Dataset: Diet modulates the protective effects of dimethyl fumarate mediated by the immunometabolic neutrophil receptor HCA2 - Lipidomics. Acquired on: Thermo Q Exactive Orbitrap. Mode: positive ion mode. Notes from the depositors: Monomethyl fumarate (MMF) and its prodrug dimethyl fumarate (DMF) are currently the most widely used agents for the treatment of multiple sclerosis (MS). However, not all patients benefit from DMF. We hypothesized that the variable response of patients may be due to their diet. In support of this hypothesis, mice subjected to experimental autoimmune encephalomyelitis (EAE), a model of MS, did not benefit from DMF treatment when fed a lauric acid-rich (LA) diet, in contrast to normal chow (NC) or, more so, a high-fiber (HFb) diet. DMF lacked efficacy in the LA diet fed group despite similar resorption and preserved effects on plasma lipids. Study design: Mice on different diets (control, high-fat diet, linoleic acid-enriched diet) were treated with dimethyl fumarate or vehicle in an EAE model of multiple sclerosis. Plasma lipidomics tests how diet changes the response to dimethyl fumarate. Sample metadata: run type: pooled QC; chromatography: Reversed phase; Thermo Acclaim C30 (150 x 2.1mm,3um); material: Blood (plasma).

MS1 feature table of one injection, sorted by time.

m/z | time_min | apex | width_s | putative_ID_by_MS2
738.443 | 1.21 | 3.7e7 | 13 |
716.430 | 1.21 | 3.4e7 | 13 |
694.417 | 1.21 | 3.2e7 | 13 |
760.456 | 1.21 | 3.0e7 | 16 |
782.468 | 1.21 | 2.9e7 | 13 |
672.404 | 1.21 | 2.5e7 | 13 |
804.482 | 1.21 | 2.2e7 | 13 |
650.391 | 1.21 | 2.1e7 | 13 |
571.683 | 1.21 | 1.8e7 | 5 |
557.342 | 1.21 | 1.6e7 | 5 |
826.495 | 1.21 | 1.5e7 | 13 |
628.378 | 1.21 | 1.4e7 | 13 |
542.667 | 1.21 | 1.3e7 | 8 |
606.365 | 1.21 | 1.2e7 | 11 |
586.693 | 1.21 | 1.1e7 | 8 |
527.992 | 1.21 | 9.7e6 | 8 |
601.368 | 1.21 | 9.0e6 | 7 |
751.942 | 1.21 | 6.8e6 | 7 |
645.394 | 1.21 | 6.4e6 | 5 |
773.956 | 1.21 | 6.3e6 | 11 |
870.521 | 1.21 | 5.9e6 | 16 |
616.377 | 1.21 | 5.8e6 | 6 |
584.352 | 1.21 | 5.1e6 | 13 |
631.052 | 1.21 | 4.9e6 | 7 |
784.948 | 1.24 | 6.4e6 | 13 |
828.974 | 1.24 | 4.7e6 | 8 |
499.959 | 1.24 | 4.7e6 | 9 |
655.347 | 1.26 | 1.2e7 | 9 |
740.922 | 1.26 | 1.1e7 | 11 |
770.921 | 1.26 | 8.9e6 | 11 |
848.508 | 1.26 | 8.9e6 | 16 |
718.909 | 1.26 | 8.7e6 | 11 |
652.870 | 1.26 | 7.7e6 | 11 |
674.883 | 1.26 | 7.7e6 | 11 |
806.961 | 1.26 | 7.4e6 | 11 |
704.883 | 1.26 | 7.1e6 | 9 |
869.438 | 1.26 | 5.8e6 | 9 |
529.310 | 1.26 | 5.3e6 | 8 |
707.360 | 1.28 | 2.3e7 | 12 |
751.386 | 1.28 | 2.2e7 | 12 |
773.398 | 1.28 | 2.2e7 | 12 |
729.373 | 1.28 | 2.1e7 | 9 |
743.399 | 1.28 | 2.1e7 | 12 |
787.424 | 1.28 | 2.0e7 | 9 |
765.412 | 1.28 | 1.9e7 | 9 |
795.411 | 1.28 | 1.9e7 | 9 |
721.386 | 1.28 | 1.8e7 | 9 |
699.373 | 1.28 | 1.7e7 | 12 |
839.437 | 1.28 | 1.7e7 | 12 |
809.437 | 1.28 | 1.6e7 | 7 |
685.347 | 1.28 | 1.6e7 | 10 |
817.425 | 1.28 | 1.6e7 | 12 |
831.451 | 1.28 | 1.5e7 | 9 |
861.451 | 1.28 | 1.3e7 | 9 |
677.360 | 1.28 | 1.2e7 | 12 |
663.334 | 1.28 | 1.1e7 | 9 |
883.463 | 1.28 | 1.1e7 | 12 |
853.463 | 1.28 | 1.0e7 | 9 |
825.412 | 1.28 | 9.3e6 | 9 |
781.385 | 1.28 | 9.2e6 | 7 |
641.321 | 1.28 | 9.0e6 | 7 |
748.908 | 1.28 | 8.9e6 | 13 |
633.335 | 1.28 | 8.5e6 | 9 |
803.399 | 1.28 | 8.5e6 | 7 |
726.895 | 1.28 | 8.1e6 | 12 |
875.477 | 1.28 | 8.1e6 | 12 |
905.477 | 1.28 | 7.9e6 | 9 |
737.360 | 1.28 | 7.8e6 | 10 |
792.933 | 1.28 | 7.6e6 | 12 |
715.347 | 1.28 | 7.5e6 | 7 |
759.373 | 1.28 | 7.3e6 | 12 |
762.935 | 1.28 | 7.3e6 | 13 |
847.424 | 1.28 | 6.9e6 | 7 |
682.869 | 1.28 | 6.7e6 | 12 |
814.947 | 1.28 | 6.4e6 | 10 |
696.896 | 1.28 | 5.8e6 | 11 |
611.321 | 1.28 | 5.8e6 | 12 |
927.490 | 1.28 | 5.5e6 | 12 |
919.501 | 1.28 | 5.4e6 | 9 |
693.335 | 1.28 | 4.9e6 | 12 |
897.489 | 1.28 | 4.9e6 | 10 |
1243.678 | 1.28 | 4.7e6 | 12 |
558.660 | 1.28 | 4.6e6 | 9 |
1287.704 | 1.32 | 5.1e6 | 12 |
1199.654 | 1.32 | 4.9e6 | 12 |
1347.704 | 1.32 | 4.6e6 | 9 |
913.465 | 1.32 | 4.5e6 | 9 |
279.115 | 1.66 | 1.0e7 | 8 |
440.275 | 1.80 | 4.6e6 | 11 | LPC 12:0, C20H42NO7P [M+H]+
518.322 | 2.30 | 8.5e6 | 12 | LPC 18:3, C26H48NO7P [M+H]+
468.306 | 2.33 | 1.9e7 | 12 | LPC 14:0, C22H46NO7P [M+H]+
568.337 | 2.46 | 1.1e8 | 12 |
494.321 | 2.46 | 5.9e7 | 12 |
590.318 | 2.46 | 1.2e7 | 12 |
516.303 | 2.46 | 5.3e6 | 13 |
566.318 | 2.52 | 2.4e7 | 13 |
507.245 | 2.52 | 7.4e6 | 11 |
544.336 | 2.57 | 3.5e8 | 14 |
1109.648 | 2.57 | 1.3e7 | 11 |
526.326 | 2.57 | 6.9e6 | 12 |
